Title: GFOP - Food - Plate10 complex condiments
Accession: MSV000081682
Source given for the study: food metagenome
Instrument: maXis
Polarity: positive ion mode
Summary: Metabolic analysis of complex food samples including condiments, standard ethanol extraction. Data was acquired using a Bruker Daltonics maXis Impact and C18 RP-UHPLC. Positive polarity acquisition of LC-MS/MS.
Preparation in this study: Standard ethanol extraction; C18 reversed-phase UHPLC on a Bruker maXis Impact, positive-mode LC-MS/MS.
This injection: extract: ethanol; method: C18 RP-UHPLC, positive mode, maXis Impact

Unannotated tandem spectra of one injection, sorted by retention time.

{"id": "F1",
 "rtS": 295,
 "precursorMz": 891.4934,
 "mz": [725.4319, 475.2311, 583.3347, 227.1069, 726.4341, 326.1769, 626.3623, 331.1668, 707.4208, 296.2019],
 "intensity": [999, 795, 681, 576, 454, 392, 381, 364, 364, 339]}

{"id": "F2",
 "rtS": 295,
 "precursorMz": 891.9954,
 "mz": [725.4320, 475.2298, 583.3340, 227.1067, 296.2023, 326.1772, 230.1178, 726.4349, 331.1677, 626.3621],
 "intensity": [999, 791, 730, 673, 432, 430, 421, 381, 378, 357]}

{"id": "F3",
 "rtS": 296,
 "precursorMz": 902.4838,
 "mz": [230.1176, 725.4321, 475.2334, 331.1669, 227.1063, 296.2014, 726.4343, 707.4235, 326.1787, 626.3620],
 "intensity": [999, 909, 894, 668, 582, 565, 506, 486, 404, 370]}

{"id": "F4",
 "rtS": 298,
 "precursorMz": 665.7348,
 "mz": [622.0401, 623.0450, 136.0786, 249.1662, 534.2684, 405.2227, 101.0736, 231.1749, 86.0998, 169.1383],
 "intensity": [999, 155, 154, 112, 107, 103, 97, 87, 82, 80]}

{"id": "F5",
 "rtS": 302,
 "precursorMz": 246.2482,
 "mz": [246.2479, 228.2347, 88.0781, 106.0887, 202.2231, 229.2395, 70.0679, 102.0935],
 "intensity": [999, 200, 109, 96, 57, 43, 30, 21]}

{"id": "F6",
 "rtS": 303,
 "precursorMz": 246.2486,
 "mz": [246.2486, 228.2379, 106.0890, 88.0783, 202.2219, 102.0937, 184.2113, 70.0683],
 "intensity": [999, 206, 167, 99, 81, 58, 30, 20]}

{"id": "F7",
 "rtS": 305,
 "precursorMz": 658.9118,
 "mz": [251.1582, 364.2468, 292.1393, 205.1040, 188.0768, 574.3909, 211.1510, 159.0964, 376.2099, 365.2493],
 "intensity": [999, 945, 745, 722, 713, 601, 417, 282, 259, 222]}

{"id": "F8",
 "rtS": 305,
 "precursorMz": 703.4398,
 "mz": [231.1777, 136.0794, 199.1878, 292.1385, 227.1824, 647.3611, 421.1859, 86.0999, 181.1024, 183.1556],
 "intensity": [999, 747, 677, 677, 677, 631, 548, 430, 340, 330]}

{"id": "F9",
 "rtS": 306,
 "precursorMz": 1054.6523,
 "mz": [1054.6536, 647.3616, 227.1833, 292.1386, 421.1852, 441.3205, 518.3149, 136.0805, 648.3655, 199.1877],
 "intensity": [999, 619, 379, 349, 331, 296, 231, 224, 222, 173]}

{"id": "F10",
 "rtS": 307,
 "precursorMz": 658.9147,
 "mz": [251.1600, 364.2487, 188.0779, 292.1408, 205.1050, 211.1518, 574.3926, 376.2124, 159.0973, 183.1562],
 "intensity": [999, 957, 775, 697, 619, 514, 502, 260, 251, 241]}

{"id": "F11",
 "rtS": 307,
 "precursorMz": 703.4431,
 "mz": [136.0814, 199.1886, 227.1844, 231.1792, 292.1408, 421.1870, 86.1000, 647.3655, 181.1046, 183.1556],
 "intensity": [999, 919, 917, 898, 723, 564, 559, 439, 373, 340]}

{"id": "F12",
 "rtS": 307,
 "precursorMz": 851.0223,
 "mz": [437.2198, 231.1789, 409.2250, 169.1402, 338.1476, 441.3240, 550.3076, 211.1522, 183.1564, 438.2226],
 "intensity": [999, 548, 544, 517, 504, 396, 370, 280, 235, 231]}

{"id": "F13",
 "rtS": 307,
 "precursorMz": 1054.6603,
 "mz": [1054.6595, 647.3640, 292.1409, 421.1893, 441.3227, 227.1834, 136.0805, 199.1879, 390.2537, 518.3174],
 "intensity": [999, 732, 406, 354, 346, 341, 283, 255, 245, 239]}

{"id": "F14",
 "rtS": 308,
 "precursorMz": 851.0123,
 "mz": [437.2148, 169.1381, 409.2196, 338.1442, 231.1766, 550.3015, 441.3188, 211.1497, 183.1539, 438.2183],
 "intensity": [999, 676, 673, 610, 594, 400, 398, 328, 284, 277]}

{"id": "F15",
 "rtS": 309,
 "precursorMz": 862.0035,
 "mz": [862.0042, 437.2151, 231.1767, 169.1383, 338.1442, 409.2195, 441.3190, 550.3029, 211.1499, 438.2199],
 "intensity": [999, 206, 132, 112, 108, 105, 91, 79, 61, 55]}

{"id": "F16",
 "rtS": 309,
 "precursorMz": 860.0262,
 "mz": [437.2148, 409.2198, 231.1759, 169.1387, 338.1440, 550.2998, 441.3185, 211.1509, 630.8571, 438.2198],
 "intensity": [999, 580, 522, 486, 434, 424, 351, 265, 244, 219]}

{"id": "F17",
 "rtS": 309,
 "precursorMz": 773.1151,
 "mz": [200.1440, 583.3391, 227.1087, 475.2323, 228.1399, 342.1920, 638.3696, 455.2757, 584.3401, 199.1127],
 "intensity": [999, 851, 647, 443, 390, 382, 370, 331, 304, 297]}

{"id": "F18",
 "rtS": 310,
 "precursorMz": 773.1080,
 "mz": [200.1430, 583.3335, 227.1070, 228.1380, 475.2285, 638.3628, 455.2741, 342.1888, 249.1318, 199.1106],
 "intensity": [999, 897, 655, 436, 435, 427, 399, 340, 295, 274]}

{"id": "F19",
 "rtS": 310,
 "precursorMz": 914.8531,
 "mz": [475.2313, 583.3342, 653.3716, 227.1070, 453.2552, 326.1783, 455.2725, 340.1674, 638.3596, 654.3760],
 "intensity": [999, 965, 763, 712, 577, 512, 356, 355, 320, 270]}

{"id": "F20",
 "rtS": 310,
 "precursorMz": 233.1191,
 "mz": [204.1049, 189.0826, 176.1090, 175.1024, 205.1076, 190.0850, 174.0930, 135.1049, 162.0920, 161.0863],
 "intensity": [999, 252, 141, 115, 115, 93, 81, 79, 77, 73]}

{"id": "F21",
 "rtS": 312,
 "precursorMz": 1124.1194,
 "mz": [475.2289, 583.3317, 227.1065, 326.1776, 638.3649, 584.3383, 1057.5558, 476.2347, 455.2732, 249.1298],
 "intensity": [999, 872, 616, 456, 394, 327, 323, 281, 261, 237]}

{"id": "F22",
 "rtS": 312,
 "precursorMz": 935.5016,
 "mz": [341.1886, 244.1337, 342.1915, 395.2357, 245.1350, 526.2772, 120.0824, 708.3459, 821.4278, 296.1654],
 "intensity": [999, 313, 203, 91, 89, 87, 77, 62, 58, 55]}

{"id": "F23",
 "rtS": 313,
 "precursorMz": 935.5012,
 "mz": [341.1884, 244.1342, 342.1905, 120.0829, 708.3446, 526.2775, 821.4313, 395.2362, 245.1362, 278.1559],
 "intensity": [999, 330, 179, 67, 61, 54, 53, 51, 49, 48]}

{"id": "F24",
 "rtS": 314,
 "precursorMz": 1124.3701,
 "mz": [583.3356, 475.2314, 227.1079, 326.1769, 1057.5576, 638.3629, 296.2017, 584.3399, 476.2353, 249.1293],
 "intensity": [999, 943, 566, 514, 444, 404, 358, 271, 266, 251]}

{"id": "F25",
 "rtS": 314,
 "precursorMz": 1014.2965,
 "mz": [341.1881, 244.1338, 342.1902, 583.3331, 475.2299, 120.0822, 395.2370, 410.2083, 488.2610, 245.1328],
 "intensity": [999, 332, 309, 160, 126, 122, 92, 68, 65, 62]}

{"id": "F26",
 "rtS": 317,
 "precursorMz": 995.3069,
 "mz": [583.3336, 475.2320, 227.1053, 326.1775, 638.3647, 455.2736, 342.1872, 296.2006, 249.1346, 584.3326],
 "intensity": [999, 973, 778, 716, 431, 412, 380, 354, 338, 309]}

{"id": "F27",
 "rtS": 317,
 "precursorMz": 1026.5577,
 "mz": [300.1972, 201.1275, 173.1309, 475.2308, 340.1679, 463.2617, 227.1082, 217.1375, 301.2016, 326.1744],
 "intensity": [999, 907, 392, 300, 274, 218, 190, 176, 174, 155]}

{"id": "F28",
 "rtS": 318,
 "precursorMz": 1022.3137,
 "mz": [201.1273, 300.1976, 475.2286, 583.3325, 173.1312, 227.1079, 326.1766, 340.1690, 584.3362, 296.2022],
 "intensity": [999, 954, 759, 418, 402, 390, 297, 297, 264, 250]}

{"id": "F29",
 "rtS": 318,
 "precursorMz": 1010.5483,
 "mz": [640.3783, 341.1896, 392.1989, 641.3792, 410.2122, 491.2695, 395.2383, 120.0814, 244.1335, 323.1768],
 "intensity": [999, 599, 532, 366, 330, 290, 243, 240, 211, 211]}

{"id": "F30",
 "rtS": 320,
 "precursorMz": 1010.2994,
 "mz": [640.3781, 392.1975, 323.1784, 410.2106, 491.2690, 341.1896, 641.3773, 395.2337, 120.0831, 295.1443],
 "intensity": [999, 659, 413, 397, 355, 338, 320, 246, 223, 184]}

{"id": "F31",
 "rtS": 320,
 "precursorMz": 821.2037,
 "mz": [341.1876, 251.1550, 244.1337, 364.2405, 120.0845, 342.1897, 365.2438, 166.0633, 367.2388, 223.1603],
 "intensity": [999, 587, 572, 543, 233, 195, 141, 120, 103, 96]}

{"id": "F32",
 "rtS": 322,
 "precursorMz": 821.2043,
 "mz": [341.1881, 244.1333, 251.1544, 364.2431, 342.1898, 120.0830, 252.1562, 223.1586, 147.0783, 395.2397],
 "intensity": [999, 561, 512, 347, 175, 156, 116, 102, 101, 90]}

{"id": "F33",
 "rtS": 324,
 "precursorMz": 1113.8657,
 "mz": [475.2285, 583.3369, 227.1066, 326.1764, 1057.5599, 728.4102, 584.3318, 455.2698, 891.4685, 1032.6256],
 "intensity": [999, 773, 570, 514, 418, 412, 308, 273, 260, 249]}

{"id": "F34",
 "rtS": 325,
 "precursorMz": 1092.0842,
 "mz": [341.1884, 244.1330, 342.1914, 413.2119, 395.2019, 251.1562, 147.0796, 120.0847, 526.2859, 195.1144],
 "intensity": [999, 334, 198, 87, 69, 63, 55, 53, 53, 41]}

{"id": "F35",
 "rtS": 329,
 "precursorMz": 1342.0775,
 "mz": [475.2307, 583.3325, 1057.5553, 326.1751, 227.1056, 476.2342, 584.3352, 1058.5656, 1032.6272, 638.3599],
 "intensity": [999, 603, 515, 407, 375, 315, 258, 248, 222, 220]}

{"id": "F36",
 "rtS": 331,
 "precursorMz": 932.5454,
 "mz": [231.1744, 136.0780, 914.5317, 169.1367, 801.4451, 667.8547, 441.3148, 292.1346, 197.1318, 915.5359],
 "intensity": [999, 969, 865, 752, 626, 570, 566, 559, 548, 519]}

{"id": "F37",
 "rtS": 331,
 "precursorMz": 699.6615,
 "mz": [136.0783, 169.1357, 231.1747, 86.0987, 292.1346, 339.2105, 541.2896, 410.2473, 183.1549, 197.1311],
 "intensity": [999, 361, 341, 308, 283, 275, 255, 229, 226, 226]}

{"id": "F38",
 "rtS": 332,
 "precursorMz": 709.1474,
 "mz": [136.0779, 183.1513, 339.2079, 86.0991, 410.2495, 688.3658, 541.2947, 231.1739, 342.1894, 557.3165],
 "intensity": [999, 398, 320, 292, 281, 253, 239, 208, 184, 165]}

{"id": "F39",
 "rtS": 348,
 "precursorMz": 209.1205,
 "mz": [153.0573, 168.0809, 125.0619, 151.0779, 119.0510, 179.0725, 194.0954, 110.0381, 131.0512, 147.0471],
 "intensity": [999, 362, 332, 117, 97, 96, 89, 88, 86, 83]}

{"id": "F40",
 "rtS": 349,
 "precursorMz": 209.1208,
 "mz": [153.0568, 125.0614, 168.0810, 110.0377, 119.0497, 151.0790, 179.0718, 133.0662, 131.0505, 147.0470],
 "intensity": [999, 358, 322, 147, 137, 123, 91, 91, 90, 89]}

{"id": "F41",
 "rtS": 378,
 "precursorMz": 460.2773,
 "mz": [119.0874, 135.0816, 107.0883, 120.0893, 129.0576, 136.0846, 281.1396, 415.2114, 99.0470, 111.0451],
 "intensity": [999, 589, 162, 129, 75, 64, 63, 34, 33, 33]}

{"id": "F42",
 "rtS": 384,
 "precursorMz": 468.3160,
 "mz": [184.0762, 468.3166, 104.1095, 125.0022, 185.0794, 86.0987, 285.2466, 450.3034],
 "intensity": [999, 209, 205, 83, 60, 56, 45, 38]}

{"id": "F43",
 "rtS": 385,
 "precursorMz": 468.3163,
 "mz": [184.0762, 104.1086, 468.3148, 125.0033, 285.2505, 86.0983, 185.0795, 450.3095],
 "intensity": [999, 247, 145, 100, 71, 69, 54, 50]}

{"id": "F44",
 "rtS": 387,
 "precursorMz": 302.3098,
 "mz": [302.3105, 284.3004, 106.0861, 88.0774, 258.2830],
 "intensity": [999, 176, 62, 47, 41]}

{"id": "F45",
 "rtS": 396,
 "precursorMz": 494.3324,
 "mz": [184.0763, 104.1085, 494.3317, 476.3264, 301.1715, 185.0777, 125.0010, 311.2554],
 "intensity": [999, 266, 206, 92, 76, 66, 58, 44]}

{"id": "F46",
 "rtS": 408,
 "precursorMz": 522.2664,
 "mz": [184.0759, 520.3495, 104.1089, 481.2392, 337.2808, 502.3358, 125.0022, 185.0799, 86.0989],
 "intensity": [999, 220, 184, 63, 49, 46, 44, 43, 33]}

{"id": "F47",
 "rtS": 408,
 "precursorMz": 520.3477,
 "mz": [184.0760, 520.3495, 104.1086, 185.0787, 125.0012, 86.0979, 502.3361, 258.1153, 337.2810],
 "intensity": [999, 198, 187, 64, 63, 42, 42, 34, 34]}

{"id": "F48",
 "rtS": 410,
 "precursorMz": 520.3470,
 "mz": [184.0762, 104.1088, 520.3480, 125.0021, 185.0788, 86.0983, 502.3427],
 "intensity": [999, 200, 180, 52, 49, 35, 33]}

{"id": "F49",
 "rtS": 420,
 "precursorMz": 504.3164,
 "mz": [363.2955, 365.2742, 364.2979, 332.3000, 339.2931, 289.2579, 173.0238, 131.0889, 459.2516, 195.0078],
 "intensity": [999, 257, 255, 217, 80, 79, 74, 59, 58, 57]}

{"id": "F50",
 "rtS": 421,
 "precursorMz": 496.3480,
 "mz": [184.0761, 104.1090, 496.3474, 125.0014, 185.0792, 313.2798, 86.0987, 478.3346, 258.1148],
 "intensity": [999, 215, 174, 62, 54, 44, 42, 37, 32]}

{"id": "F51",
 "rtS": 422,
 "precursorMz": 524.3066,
 "mz": [339.2953, 184.0752, 340.2982, 352.2902, 155.0132, 173.0235, 88.0407, 98.9851, 167.9831, 265.2595],
 "intensity": [999, 283, 230, 125, 123, 109, 90, 75, 73, 63]}

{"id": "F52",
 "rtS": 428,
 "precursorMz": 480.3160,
 "mz": [339.2949, 340.2985, 308.2997, 155.0124, 341.3010, 309.3024],
 "intensity": [999, 262, 163, 42, 36, 36]}

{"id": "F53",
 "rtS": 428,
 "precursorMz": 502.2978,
 "mz": [459.2552, 460.2604, 339.2935, 441.2452, 502.2959, 195.0056, 340.2960, 461.2646, 379.2866, 120.9697],
 "intensity": [999, 283, 263, 140, 127, 104, 86, 37, 35, 34]}

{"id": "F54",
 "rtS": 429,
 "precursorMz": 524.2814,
 "mz": [184.0761, 522.3614, 104.1085, 463.2277, 339.2957, 524.2786, 185.0780, 125.0020, 464.2261, 167.9820],
 "intensity": [999, 243, 177, 127, 83, 73, 48, 39, 37, 31]}

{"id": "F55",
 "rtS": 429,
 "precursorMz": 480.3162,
 "mz": [339.2943, 340.2971, 308.3000, 309.3043, 265.2577, 121.1030, 155.0142, 98.9868],
 "intensity": [999, 195, 177, 45, 40, 36, 33, 31]}

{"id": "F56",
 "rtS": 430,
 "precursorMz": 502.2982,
 "mz": [459.2551, 339.2978, 460.2576, 195.0036, 340.2961, 441.2464, 502.2971, 120.9689, 379.2793, 176.9976],
 "intensity": [999, 301, 269, 197, 115, 115, 112, 89, 71, 48]}

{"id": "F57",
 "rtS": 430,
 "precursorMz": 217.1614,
 "mz": [119.0872, 117.0707, 91.0571, 120.0905, 174.0946, 103.0564],
 "intensity": [999, 173, 104, 64, 64, 38]}

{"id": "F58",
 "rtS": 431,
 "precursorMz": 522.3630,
 "mz": [184.0761, 522.3642, 104.1086, 125.0019, 185.0785, 504.3521, 339.2947, 86.0984],
 "intensity": [999, 255, 195, 60, 59, 46, 42, 37]}

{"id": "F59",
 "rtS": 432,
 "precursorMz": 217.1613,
 "mz": [119.0874, 117.0715, 91.0560, 120.0890, 119.0635, 103.0573, 174.0934, 146.0594],
 "intensity": [999, 175, 123, 71, 49, 41, 38, 33]}

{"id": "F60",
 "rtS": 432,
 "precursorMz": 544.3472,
 "mz": [485.2698, 486.2735, 104.1084, 544.3455, 146.9838, 339.2943, 487.2752, 242.2885, 86.0980, 164.9954],
 "intensity": [999, 316, 246, 229, 176, 173, 107, 48, 43, 36]}

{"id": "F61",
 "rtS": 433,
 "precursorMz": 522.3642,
 "mz": [184.0763, 522.3622, 104.1087, 185.0785, 125.0004, 339.2917, 504.3494],
 "intensity": [999, 179, 158, 63, 40, 38, 34]}

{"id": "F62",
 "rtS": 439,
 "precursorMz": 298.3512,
 "mz": [298.3506, 186.2247, 158.1931, 156.1780],
 "intensity": [999, 154, 84, 18]}

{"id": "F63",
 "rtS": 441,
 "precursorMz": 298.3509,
 "mz": [298.3505, 186.2252, 158.1918, 187.2270, 156.1728],
 "intensity": [999, 119, 108, 19, 14]}

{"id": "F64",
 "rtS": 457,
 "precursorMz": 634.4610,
 "mz": [291.2356, 133.0876, 247.2095, 89.0616, 177.1143, 617.4350, 634.4612, 165.0931, 121.0666, 292.2413],
 "intensity": [999, 971, 954, 398, 354, 307, 299, 265, 253, 242]}

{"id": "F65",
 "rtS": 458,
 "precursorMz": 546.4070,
 "mz": [247.2090, 291.2351, 133.0875, 165.0931, 121.0667, 403.2409, 89.0614, 529.3792, 177.1144, 292.2386],
 "intensity": [999, 875, 735, 413, 400, 332, 270, 269, 267, 237]}

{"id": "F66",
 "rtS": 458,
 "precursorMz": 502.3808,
 "mz": [247.2096, 291.2361, 121.0665, 133.0882, 165.0932, 359.2112, 89.0613, 292.2407, 209.1182, 147.0819],
 "intensity": [999, 691, 640, 572, 477, 440, 295, 239, 237, 210]}

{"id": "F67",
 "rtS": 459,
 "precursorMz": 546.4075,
 "mz": [247.2091, 291.2362, 133.0877, 121.0663, 165.0929, 89.0612, 403.2372, 147.0820, 177.1139, 529.3815],
 "intensity": [999, 968, 713, 522, 521, 391, 372, 275, 270, 225]}

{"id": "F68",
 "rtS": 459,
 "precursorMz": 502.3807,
 "mz": [247.2086, 121.0657, 291.2357, 133.0876, 359.2121, 165.0935, 89.0609, 248.2121, 209.1205, 147.0830],
 "intensity": [999, 770, 728, 643, 532, 456, 385, 249, 227, 226]}

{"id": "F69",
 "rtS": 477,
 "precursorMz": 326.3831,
 "mz": [326.3825, 186.2235, 184.2101],
 "intensity": [999, 196, 22]}

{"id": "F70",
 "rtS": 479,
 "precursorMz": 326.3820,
 "mz": [326.3827, 186.2236, 187.2262],
 "intensity": [999, 245, 38]}

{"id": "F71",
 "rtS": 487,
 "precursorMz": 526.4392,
 "mz": [133.0873, 89.0608, 327.2051, 177.1148, 328.2075, 283.1759, 178.1199, 239.1455, 134.0912],
 "intensity": [999, 827, 652, 486, 259, 156, 133, 112, 92]}

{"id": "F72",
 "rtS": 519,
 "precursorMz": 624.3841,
 "mz": [622.0357, 540.0121, 477.9944, 558.0227],
 "intensity": [999, 110, 43, 42]}

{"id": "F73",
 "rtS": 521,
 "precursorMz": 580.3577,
 "mz": [580.3564, 309.2825, 310.2861, 89.0568, 121.1022, 133.0879, 265.2568],
 "intensity": [999, 440, 86, 28, 26, 25, 23]}

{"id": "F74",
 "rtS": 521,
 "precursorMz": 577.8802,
 "mz": [309.2817, 310.2849, 133.0896, 265.2606, 247.2411, 119.0829, 523.2726],
 "intensity": [999, 222, 73, 42, 41, 39, 36]}

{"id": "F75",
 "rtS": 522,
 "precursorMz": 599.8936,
 "mz": [309.2809, 310.2861, 133.0861, 121.1037],
 "intensity": [999, 187, 119, 77]}

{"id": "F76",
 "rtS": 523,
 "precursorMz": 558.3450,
 "mz": [558.3435, 309.2827, 310.2849, 95.0859, 135.1182, 89.0624],
 "intensity": [999, 479, 96, 29, 22, 20]}

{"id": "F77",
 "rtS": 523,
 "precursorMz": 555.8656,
 "mz": [309.2825, 310.2837, 121.1014, 477.2425, 553.2560],
 "intensity": [999, 248, 70, 42, 42]}

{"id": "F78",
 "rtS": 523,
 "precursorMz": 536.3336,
 "mz": [536.3312, 309.2827, 310.2860, 247.2468, 111.0455],
 "intensity": [999, 494, 104, 35, 30]}

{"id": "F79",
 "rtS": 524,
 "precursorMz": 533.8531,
 "mz": [309.2812, 310.2841, 265.2558, 311.2917],
 "intensity": [999, 204, 58, 57]}

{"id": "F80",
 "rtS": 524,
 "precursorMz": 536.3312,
 "mz": [536.3331, 309.2821, 310.2870, 123.1196, 203.0646, 533.3187],
 "intensity": [999, 439, 114, 42, 38, 34]}

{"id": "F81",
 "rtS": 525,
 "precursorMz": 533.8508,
 "mz": [309.2831, 310.2832],
 "intensity": [999, 208]}

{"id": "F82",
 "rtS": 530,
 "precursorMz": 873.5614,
 "mz": [873.5626, 309.2809, 310.2867, 133.0882],
 "intensity": [999, 443, 98, 45]}

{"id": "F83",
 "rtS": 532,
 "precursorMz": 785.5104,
 "mz": [785.5088, 184.0750, 309.2780, 185.0771, 365.1069],
 "intensity": [999, 803, 113, 67, 45]}

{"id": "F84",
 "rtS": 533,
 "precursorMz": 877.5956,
 "mz": [877.5943, 310.2841, 309.2802, 874.5653, 873.5735, 177.1181, 875.5714],
 "intensity": [999, 109, 97, 41, 37, 20, 20]}

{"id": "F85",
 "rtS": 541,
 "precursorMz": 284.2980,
 "mz": [284.2980, 201.0567, 143.0508, 135.0460, 102.0917, 115.0566, 88.0770, 171.0505, 159.0470, 151.1001],
 "intensity": [999, 270, 69, 60, 53, 39, 32, 29, 26, 25]}

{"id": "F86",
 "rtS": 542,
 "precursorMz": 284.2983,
 "mz": [284.2973, 201.0560, 135.0452, 88.0767, 102.0936, 115.0560, 171.0468, 143.0503, 116.1072, 144.1376],
 "intensity": [999, 212, 79, 75, 71, 71, 59, 52, 33, 23]}

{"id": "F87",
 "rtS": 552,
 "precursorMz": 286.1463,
 "mz": [201.0563, 135.0446, 143.0513, 115.0572, 171.0457, 173.0602, 202.0583, 136.0500, 138.0931, 284.2945],
 "intensity": [999, 434, 243, 183, 161, 111, 89, 73, 61, 56]}

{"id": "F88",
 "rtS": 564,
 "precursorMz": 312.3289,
 "mz": [312.3298, 88.0770, 310.3121],
 "intensity": [999, 107, 40]}

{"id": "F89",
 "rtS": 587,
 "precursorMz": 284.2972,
 "mz": [201.0553, 135.0453, 143.0499, 284.2958, 115.0538, 171.0473, 173.0594, 115.9636, 210.8814, 266.2827],
 "intensity": [999, 539, 388, 291, 233, 208, 135, 78, 78, 73]}

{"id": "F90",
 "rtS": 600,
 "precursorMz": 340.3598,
 "mz": [340.3606, 88.0770, 338.3409, 135.1202],
 "intensity": [999, 134, 86, 33]}

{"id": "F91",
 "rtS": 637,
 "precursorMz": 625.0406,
 "mz": [622.0315, 623.0346, 540.0085, 477.9914, 558.0191],
 "intensity": [999, 170, 100, 38, 36]}

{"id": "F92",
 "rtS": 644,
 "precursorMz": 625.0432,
 "mz": [622.0311, 623.0346, 540.0079, 477.9914, 558.0184],
 "intensity": [999, 177, 102, 37, 34]}

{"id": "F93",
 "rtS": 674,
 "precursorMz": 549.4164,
 "mz": [549.4116, 494.0107],
 "intensity": [999, 150]}

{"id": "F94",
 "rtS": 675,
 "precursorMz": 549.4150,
 "mz": [549.4191, 439.3795, 299.2217, 271.1917, 298.3451, 355.2951, 300.2201, 494.0135],
 "intensity": [999, 217, 208, 170, 159, 135, 118, 117]}

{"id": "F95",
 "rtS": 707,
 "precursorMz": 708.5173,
 "mz": [607.3952, 663.4592, 551.3320, 495.2685, 608.3987, 664.4596, 552.3368, 496.2748, 439.2022, 553.3473],
 "intensity": [999, 937, 886, 726, 527, 480, 318, 231, 88, 88]}

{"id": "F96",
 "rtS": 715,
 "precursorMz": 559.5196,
 "mz": [559.5211, 557.4409],
 "intensity": [999, 21]}

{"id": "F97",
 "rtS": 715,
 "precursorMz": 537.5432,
 "mz": [282.2814, 283.2845, 299.3084, 281.2966, 300.3099, 537.5391],
 "intensity": [999, 246, 204, 120, 62, 44]}

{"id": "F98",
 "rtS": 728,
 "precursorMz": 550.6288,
 "mz": [550.6343, 550.5662],
 "intensity": [999, 43]}

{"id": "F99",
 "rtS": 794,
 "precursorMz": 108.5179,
 "mz": [97.0092, 106.0148, 57.9372, 101.9475, 90.9475, 99.9470, 88.0052],
 "intensity": [999, 799, 683, 549, 421, 341, 283]}
